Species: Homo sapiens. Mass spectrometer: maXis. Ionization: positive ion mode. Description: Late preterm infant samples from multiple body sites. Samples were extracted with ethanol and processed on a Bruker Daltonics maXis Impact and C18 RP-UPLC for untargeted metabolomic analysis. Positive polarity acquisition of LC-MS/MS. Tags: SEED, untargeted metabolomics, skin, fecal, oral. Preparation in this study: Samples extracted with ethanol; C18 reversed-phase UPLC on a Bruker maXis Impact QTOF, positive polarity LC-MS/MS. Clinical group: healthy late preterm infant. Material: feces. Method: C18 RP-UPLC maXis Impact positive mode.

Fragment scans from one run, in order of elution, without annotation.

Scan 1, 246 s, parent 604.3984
73.0334	11
80.0590	8
87.0498	9
89.0646	56
90.0685	6
102.0732	30
103.0438	4
111.0803	4
117.0954	4
124.0881	17
131.0774	4
133.0932	100
134.0952	9
143.1127	3
144.0823	7
146.1021	13
155.1084	11
166.1002	3
168.1152	3
175.1065	5
177.1216	40
178.1254	4
199.1372	6
221.1528	7
289.1574	4
291.1732	7
337.1258	12
365.1567	10
391.2302	3
601.3607	10
601.8627	5
602.3538	4

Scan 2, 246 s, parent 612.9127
80.0588	4
87.0501	6
89.0647	66
90.0689	5
102.0732	16
111.0813	5
113.0652	4
115.0831	4
124.0872	12
131.0778	7
133.0931	100
134.0953	10
144.0845	13
146.1010	9
155.1081	18
159.1135	4
166.1000	11
175.1052	4
177.1204	49
178.1233	4
181.0591	16
199.1351	5
210.1270	4
221.1484	11
265.1797	6
299.1667	4
309.2063	3
337.1210	11
349.2101	3
353.2368	3
391.2091	4
469.1813	3
479.2663	3
611.3620	13

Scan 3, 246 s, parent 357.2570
81.0756	4
84.0859	100
85.0892	7
91.0605	5
93.0766	4
95.0540	4
105.0403	14
105.0767	5
107.0926	4
109.0716	3
119.0902	4
123.0833	3
129.1090	69
130.0928	58
131.0960	5
133.1080	10
137.0673	5
141.0642	4
147.1225	47
148.1276	6
151.0828	7
155.0878	6
163.0840	22
165.1344	7
175.1220	5
193.1324	12
210.1570	4
215.0316	6
275.2224	5
276.2094	4
293.2366	6
303.2218	6
321.2331	39
322.2313	7
339.2488	4
357.2565	15

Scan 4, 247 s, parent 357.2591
81.0758	4
84.0862	100
85.0882	7
91.0606	3
95.0551	4
105.0394	19
105.0755	5
109.0709	3
119.0925	5
123.0509	3
123.1233	6
125.0678	3
129.1096	53
130.0939	62
131.0956	5
133.1078	6
137.0676	6
141.0630	7
147.1233	41
148.1304	4
151.1206	3
155.0885	4
163.0848	22
163.1193	4
165.1371	5
175.1192	4
193.1307	6
215.0393	4
275.2277	3
293.2396	5
303.2204	5
321.2367	35
322.2395	4
355.3022	4
357.2599	10

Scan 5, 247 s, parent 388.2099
130.0721	24
146.0687	6
156.0902	12
168.0898	4
183.1022	27
184.0861	100
185.0883	11
188.0807	7
194.0704	3
196.0874	3
229.1097	51
230.1120	5
240.0794	3

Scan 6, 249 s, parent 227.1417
79.0592	27
81.0765	19
83.0539	7
91.0604	23
93.0762	67
94.0794	6
95.0555	12
95.0918	53
99.0496	6
103.0599	9
105.0400	100
105.0763	24
106.0471	8
107.0555	21
107.0922	35
109.1083	6
115.0613	11
117.0773	32
119.0927	14
121.0729	11
121.1095	16
130.0862	6
131.0931	7
133.1093	9
135.0888	8
135.1254	58
137.1023	6
145.0725	8
145.1096	46
148.0971	6
149.0691	67
150.0713	9
163.1224	57
164.1264	10
183.1039	10
215.0340	9

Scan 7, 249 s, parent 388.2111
70.0695	4
105.0400	4
107.0916	4
130.0730	25
131.0768	4
145.1081	5
147.1249	4
149.1059	5
153.1004	5
156.0897	22
157.0970	4
158.1029	3
167.0819	6
168.0908	4
175.1255	7
183.1026	20
184.0874	100
185.0901	13
185.1212	3
188.0823	4
194.0740	3
211.0976	4
213.1364	5
213.1744	4
215.0308	3
229.1120	44
230.1126	3
240.0786	4
249.1074	4
267.0700	4
277.1007	4
285.0784	5
305.1029	3
337.1287	3
373.2222	6
386.2707	4

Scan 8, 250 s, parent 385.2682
70.0707	15
95.0653	4
112.0936	18
114.1103	5
115.0947	10
116.0776	29
117.0786	3
119.0929	4
130.0735	4
130.1040	12
133.1075	6
140.0914	3
141.0752	3
147.1260	12
154.0974	4
158.1024	23
165.1372	5
175.1295	100
176.1335	5
184.0867	7
193.1353	18
210.1617	18
229.1127	3
262.1970	11
285.0829	3
307.2196	8
308.2057	18
309.2111	3
322.2347	5
326.2133	3
337.1299	5
350.2287	7
367.2554	4
385.2679	85

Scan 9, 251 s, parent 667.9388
80.0596	5
87.0480	6
89.0647	38
102.0728	13
103.0496	7
124.0895	20
133.0944	100
134.0986	8
144.0862	13
146.1017	9
147.1251	7
164.1164	6
177.1242	44
178.1224	5
207.1122	5
221.1497	8
319.1654	5
323.1985	6
337.1226	14
349.1734	5
349.2292	5
351.1969	18
351.2307	17
353.1773	8
355.1992	5
357.2598	21

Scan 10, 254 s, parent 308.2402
122.0671	4
136.0843	6
179.1418	8
192.1491	4
262.2309	13
290.2286	68
291.2317	10
308.2402	100

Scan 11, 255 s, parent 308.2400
122.0657	4
123.0750	4
136.0828	8
179.1412	10
192.1496	5
262.2312	12
290.2285	65
291.2310	12
308.2396	100

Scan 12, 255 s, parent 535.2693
81.0377	10
85.0343	31
97.0346	17
109.0345	12
126.0285	8
127.0461	29
128.0494	8
133.1092	24
137.0676	10
145.0582	49
147.1254	70
148.0126	8
148.1279	7
149.0675	6
155.0379	6
157.1104	7
161.1444	6
162.1250	9
163.0726	8
165.1375	21
175.1209	16
193.1333	100
194.1350	18
211.1447	38
263.0757	12
272.0863	9
281.0872	6
289.1096	8
322.1907	7
323.1679	7
325.1447	6
355.1919	16
357.2623	12
373.2112	8
377.1499	11
533.3081	17

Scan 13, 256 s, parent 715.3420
85.0337	14
97.0337	14
109.0350	8
127.0462	36
133.1089	9
137.0678	4
145.0578	84
147.1254	36
148.1290	5
163.0689	19
165.1372	18
166.1388	3
175.1222	16
193.1332	100
194.1372	12
211.1447	69
212.1490	10
229.1566	21
230.1620	3
283.1704	4
337.1838	12
355.1946	34
356.1984	6
357.2565	5
373.2064	30
374.2091	7

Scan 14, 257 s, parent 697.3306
85.0334	16
97.0348	15
109.0330	4
127.0461	28
128.0495	3
133.1096	9
137.0707	4
145.0572	69
146.0588	4
147.1255	29
148.1277	4
163.0689	6
165.1366	13
175.1209	15
193.1021	5
193.1332	100
194.1360	10
211.1446	64
212.1490	11
229.1557	13
272.0814	4
283.1673	10
337.1239	9
337.1844	11
355.1961	23
356.1953	4
373.2063	16
377.1486	4
427.1879	5
485.1990	6
487.2170	3

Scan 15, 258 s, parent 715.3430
85.0342	19
97.0341	14
109.0332	11
126.0599	9
127.0454	40
133.1090	13
145.0582	91
146.0612	7
147.1253	33
148.1288	6
163.0693	14
165.1370	21
175.1221	19
186.0850	3
193.1331	100
194.1380	15
204.0973	28
211.1451	78
212.1496	10
229.1564	24
230.1553	5
283.1700	7
319.1745	4
337.1814	13
338.1846	4
355.1942	39
356.1999	6
373.2067	35
374.2131	6
377.1533	4
399.0945	4
403.2326	4

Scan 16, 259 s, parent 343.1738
81.0749	4
91.0590	5
93.0757	4
95.0531	4
97.0678	4
99.0850	7
105.0396	100
105.0748	4
106.0421	7
107.0918	6
109.1078	4
111.0859	8
121.1079	6
123.0860	9
125.1031	3
127.1189	6
131.0944	8
135.0873	8
141.0997	5
149.0712	9
149.1038	13
151.1221	4
161.1434	5
163.0844	95
164.0883	5
181.1342	4
183.1096	4
189.1377	3
193.1365	3
193.1688	5
205.1458	6
207.1478	4
211.1828	4
223.1594	4
283.0437	4
293.2303	5

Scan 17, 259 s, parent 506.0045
89.0661	44
102.0727	23
105.0397	31
109.0689	29
127.0815	23
133.0905	34
139.0837	28
149.0685	44
161.1057	24
177.1205	33
189.1169	24
213.1570	23
215.0370	23
222.0705	100
227.1370	40
233.0885	60
245.1525	29
267.0703	28
285.0776	83
293.1913	40
313.0728	30
391.1905	25
470.2608	80
488.2702	64
489.2785	35
503.2576	26
503.2938	44

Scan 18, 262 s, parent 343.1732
93.0739	7
95.0543	6
97.1082	3
105.0390	92
105.0750	6
106.0420	8
107.0926	5
109.0725	6
119.0918	4
121.1092	4
123.0869	10
125.1040	8
127.1182	6
131.0925	8
133.1080	8
135.0880	4
135.1240	5
137.1037	6
139.0838	4
147.0904	3
147.1249	9
149.0688	3
149.1036	15
151.1200	5
153.0994	6
155.1149	5
163.0838	100
163.1211	7
164.0870	12
165.1013	4
183.1125	5
193.1333	4
215.0361	3

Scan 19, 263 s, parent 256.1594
67.0584	4
77.0436	5
79.0597	23
81.0739	9
84.0864	5
85.0331	100
86.0377	5
91.0595	41
92.0630	6
93.0752	18
95.0536	9
95.0901	10
102.0962	5
103.0452	17
105.0497	17
105.0756	30
106.0785	5
107.0548	21
107.0911	14
109.0691	4
109.1071	7
115.0595	5
117.0759	22
119.0912	21
121.0697	8
129.0804	11
131.0923	29
133.0703	7
133.1085	7
144.1087	50
145.1090	19
147.0875	5
147.1258	6
162.1211	82
163.0846	7
177.0981	5

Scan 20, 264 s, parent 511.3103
79.0590	4
84.0847	4
85.0336	39
105.0755	11
117.0763	4
119.0928	8
130.0925	29
131.0941	11
133.1071	6
135.1228	5
144.1088	28
145.1114	9
147.0876	4
147.1230	5
148.1073	5
157.1096	4
159.1263	7
161.1405	5
173.1416	4
183.0737	7
185.1434	4
187.1564	8
201.1746	5
204.1348	4
233.0831	6
242.1513	7
274.1238	5
331.2072	19
332.2104	7
355.2856	5
390.2775	4
508.2835	5
508.3262	4
509.3047	13
509.3333	13
511.3085	100

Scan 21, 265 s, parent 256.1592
67.0594	6
77.0446	7
79.0584	25
81.0711	5
85.0331	100
86.0396	7
91.0587	26
93.0748	18
95.0549	12
95.0920	23
102.0982	11
103.0449	17
105.0403	24
105.0745	32
107.0547	26
107.0897	14
115.0599	5
117.0771	26
119.0910	19
121.0708	9
129.0800	9
131.0552	7
131.0917	18
132.0973	5
133.0740	9
133.1102	12
135.1253	5
143.0922	5
144.1100	49
145.1094	28
147.0884	8
162.1210	82
163.0825	21
191.1154	5
254.2035	5
256.1631	7

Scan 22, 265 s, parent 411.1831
83.0905	9
95.0514	7
105.0372	11
105.0768	16
107.0905	15
109.0713	11
119.0921	8
123.0898	8
125.1043	12
131.0918	40
132.0953	6
133.1083	16
149.0676	10
149.1037	66
153.0994	7
157.0922	10
167.1138	10
175.1061	7
189.1002	6
209.1272	14
213.1173	6
217.1570	10
227.1400	10
231.1106	29
245.1478	10
291.1344	53
292.1370	13
351.1577	100
352.1621	20
353.1722	7
373.2404	16
408.2146	6
409.2029	8
409.2400	22
409.2746	23
411.1840	99

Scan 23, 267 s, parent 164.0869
77.0430	20
95.0540	33
105.0401	100
106.0434	7

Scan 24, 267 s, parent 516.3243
107.0892	5
121.1084	4
126.0266	35
131.0937	7
133.1079	7
135.1237	5
145.1094	6
157.1093	5
159.1225	8
185.1402	6
187.1570	5
199.1573	10
201.1731	5
208.0740	15
209.1433	15
211.1592	6
213.1726	9
225.1767	5
227.1541	23
227.1905	14
241.2066	9
243.1817	5
261.1234	19
279.1688	4
295.2555	5
319.2593	17
320.2606	8
337.2703	61
338.2743	18
352.1777	6
355.2779	5
462.2908	100
463.2929	35
464.2949	9
480.3001	7
516.3195	4

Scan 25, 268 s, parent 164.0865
77.0428	24
95.0541	27
105.0403	100
106.0428	4

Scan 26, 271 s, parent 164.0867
77.0433	22
95.0540	31
105.0399	100
106.0445	7

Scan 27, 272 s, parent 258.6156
77.0431	3
95.0539	5
105.0389	100
106.0423	10
160.9988	9
163.0835	38
164.0868	4
179.0102	27
197.0217	45
198.0257	5
211.0372	3
215.0330	64
216.0361	6
229.0503	4
233.0441	3

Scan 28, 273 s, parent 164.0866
77.0432	22
95.0538	32
105.0401	100
106.0433	8

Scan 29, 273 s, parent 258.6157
77.0430	4
95.0540	6
105.0387	100
106.0423	10
151.0353	3
160.9988	10
163.0830	33
164.0863	4
179.0096	24
197.0217	48
198.0247	4
211.0382	5
215.0328	75
216.0374	7
229.0486	5
233.0434	4

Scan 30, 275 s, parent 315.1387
85.0322	7
105.0384	35
106.0429	4
149.0666	100
150.0699	8
209.0686	23
210.0726	4

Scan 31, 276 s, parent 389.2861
93.0740	45
95.0908	64
105.0377	99
121.1082	65
123.0863	39
125.1020	54
131.0923	32
133.1088	57
137.1024	80
141.0977	45
145.1066	40
147.1245	94
149.0670	47
149.1033	93
151.1201	38
159.1252	59
163.0814	51
170.1624	35
177.1358	43
189.1394	40
191.0678	40
191.1117	36
197.0217	80
211.1616	33
215.0285	100
229.1706	47
231.1838	34
253.2072	53
258.1177	37
287.1588	85
295.0959	48
313.1071	47
335.2520	49
353.2593	69
371.2701	54
373.2158	42

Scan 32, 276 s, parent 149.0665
77.0429	26
91.0599	3
95.0532	27
105.0404	100
106.0409	7
149.0663	21

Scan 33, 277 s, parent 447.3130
99.0485	1
105.0393	3
109.1070	1
123.0852	4
125.1016	2
126.1050	1
141.1001	1
143.1125	1
149.0664	2
151.0836	1
163.0829	5
169.0931	1
171.1069	2
187.1085	1
189.1214	3
207.1097	1
209.0761	1
215.0319	1
219.1097	1
227.1392	7
228.1425	1
239.1399	1
243.1342	1
245.1500	3
258.1119	1
261.1204	1
263.0910	1
302.1997	11
303.2050	1
307.1513	1
313.1143	1
330.1942	2
348.2049	1
413.2337	2
445.2586	1
447.3130	100

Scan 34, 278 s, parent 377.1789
85.0331	4
105.0384	30
145.0764	8
157.0586	3
160.9984	11
163.0828	15
173.0571	3
179.0094	23
191.0672	11
197.0212	45
197.0916	22
198.0248	3
206.0973	12
207.0616	3
209.0783	12
215.0325	75
216.0354	5
233.0426	4
237.0535	3
255.0654	6
258.1132	100
259.1167	5
277.0868	11
295.0986	50
296.1019	7
313.1101	32
314.1109	4
319.0641	4

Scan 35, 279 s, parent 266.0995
81.0359	6
105.0382	50
106.0425	5
107.0908	6
130.9837	7
132.9791	9
134.9948	15
136.9773	6
146.9800	13
148.9943	10
150.9908	100
151.9940	6
160.9847	6
165.0004	8
167.0079	7
168.9651	6
169.0024	71
170.0034	7
187.0134	9
191.0253	9
194.9851	8
200.9949	7
209.0354	41
212.9938	59
215.0335	11
231.0065	13
235.0195	12
253.0280	42

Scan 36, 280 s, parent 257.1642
77.0428	5
79.0577	9
81.0741	6
84.0853	4
85.0325	55
91.0582	13
93.0734	6
95.0534	7
95.0892	5
102.0941	3
103.0428	8
105.0379	100
105.0740	22
106.0417	10
107.0529	5
107.0901	7
119.0902	13
129.0821	5
133.0700	9
133.1071	4
144.1080	29
145.1107	3
147.0861	4
147.1227	5
160.9980	9
162.1197	58
163.0821	37
163.1242	4
164.0856	5
165.0984	4
179.0090	20
197.0205	35
198.0230	3
215.0312	56
216.0330	5
233.0429	4

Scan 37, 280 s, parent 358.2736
60.0848	4
67.0582	10
81.0735	39
82.0759	3
83.0887	7
85.0330	15
85.0682	4
95.0896	93
96.0943	7
105.0380	48
107.0909	4
109.1050	3
121.1049	4
123.0857	3
125.1018	7
137.1380	100
138.1418	11
144.1080	27
145.0556	15
145.1081	6
149.0643	5
151.1170	4
155.1496	55
156.1575	4
159.1271	4
161.1027	4
163.0821	56
164.0843	4
173.1039	4
215.0347	6
257.1650	4
287.1277	5
299.1952	11
356.2525	4
356.2958	3
358.2747	96

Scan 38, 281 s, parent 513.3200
81.0738	5
85.0326	32
91.0588	5
105.0747	5
107.0893	5
119.0902	8
121.1071	7
130.0911	20
132.0154	5
133.1060	9
144.1075	33
145.1109	6
147.1225	5
149.1372	8
159.1227	5
183.0714	7
189.1722	12
203.1878	6
204.1317	9
247.0974	7
251.1075	5
261.1186	11
269.1191	9
274.1214	5
287.1265	10
295.2389	5
310.1942	20
333.2192	20
334.2229	5
351.1997	15
369.2085	40
370.2139	5
387.2206	86
388.2241	13
511.2820	6
513.3193	100

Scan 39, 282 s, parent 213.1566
67.0575	3
77.0427	6
79.0584	12
81.0730	12
91.0574	10
93.0735	8
95.0533	16
95.0914	4
97.0687	4
105.0387	100
105.0734	5
106.0408	7
107.0899	12
121.1070	4
131.0892	3
135.1250	4
149.0656	53
150.0680	8

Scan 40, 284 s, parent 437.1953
91.0561	6
105.0388	7
105.0749	13
107.0905	10
111.0838	9
117.0751	21
129.0741	9
131.0899	15
133.1058	22
147.1209	7
157.1068	13
163.0835	5
175.1195	18
176.1201	7
209.0860	6
215.0311	6
227.1367	7
235.1404	7
245.1561	5
257.1237	11
267.0730	6
295.1635	7
299.1513	10
317.1507	28
319.1662	8
369.2147	7
377.1706	100
378.1768	19
401.3200	13
417.2474	7
417.2784	11
434.2429	6
434.2761	8
435.2554	83
435.2860	91
437.1945	98
